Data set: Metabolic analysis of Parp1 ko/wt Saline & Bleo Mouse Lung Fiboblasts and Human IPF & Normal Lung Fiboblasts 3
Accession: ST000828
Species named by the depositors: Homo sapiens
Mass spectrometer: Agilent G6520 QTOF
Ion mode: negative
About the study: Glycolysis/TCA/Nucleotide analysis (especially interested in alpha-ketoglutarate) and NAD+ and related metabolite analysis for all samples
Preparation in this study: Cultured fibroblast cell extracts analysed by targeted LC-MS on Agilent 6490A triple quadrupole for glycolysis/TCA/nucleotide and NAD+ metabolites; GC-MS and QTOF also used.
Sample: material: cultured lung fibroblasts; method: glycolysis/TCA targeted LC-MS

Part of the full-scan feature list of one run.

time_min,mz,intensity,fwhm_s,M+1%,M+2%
21.73,314.907,6.2e2,10,-,-
21.76,364.892,6.2e2,15,-,-
21.78,728.989,5.0e2,5,-,-
21.79,115.075,7.1e2,31,-,-
21.79,299.005,6.6e2,35,-,-
21.79,219.846,6.4e2,27,-,-
21.81,255.822,8.5e2,20,-,-
21.81,1007.998,7.0e2,49,-,-
21.81,294.990,5.7e2,10,-,-
21.83,978.968,5.8e2,12,-,-
21.83,192.956,5.7e2,22,-,-
21.84,310.897,6.7e2,19,-,-
21.86,272.880,8.7e2,13,-,-
21.86,257.816,6.5e2,22,-,-
21.86,212.927,5.2e2,24,-,-
21.88,313.906,7.4e2,34,-,-
21.88,174.987,7.3e2,8,-,-
21.89,287.910,6.4e2,16,-,-
21.91,116.971,1.0e3,18,-,-
21.91,241.217,6.7e2,19,-,-
21.91,171.102,5.8e2,7,-,-
21.93,984.002,1.1e3,17,-,-
21.93,1005.968,8.6e2,75,-,-
21.93,338.897,6.6e2,10,-,-
21.93,489.281,5.9e2,23,-,-
21.94,310.902,6.0e2,17,-,-
21.94,470.259,5.5e2,18,-,-
21.94,728.993,5.5e2,26,-,-
21.94,882.028,5.3e2,5,-,-
21.94,433.295,5.0e2,17,-,-
21.96,171.133,6.5e2,20,-,-
21.97,219.843,5.2e2,8,-,-
21.99,208.071,9.8e2,46,-,-
21.99,223.020,7.0e2,10,-,-
21.99,195.904,6.8e2,34,-,-
21.99,981.701,6.1e2,21,-,-
21.99,281.248,5.7e2,27,-,-
21.99,192.957,5.6e2,29,-,-
21.99,142.020,5.0e2,30,-,-
22.02,257.925,9.8e2,47,-,-
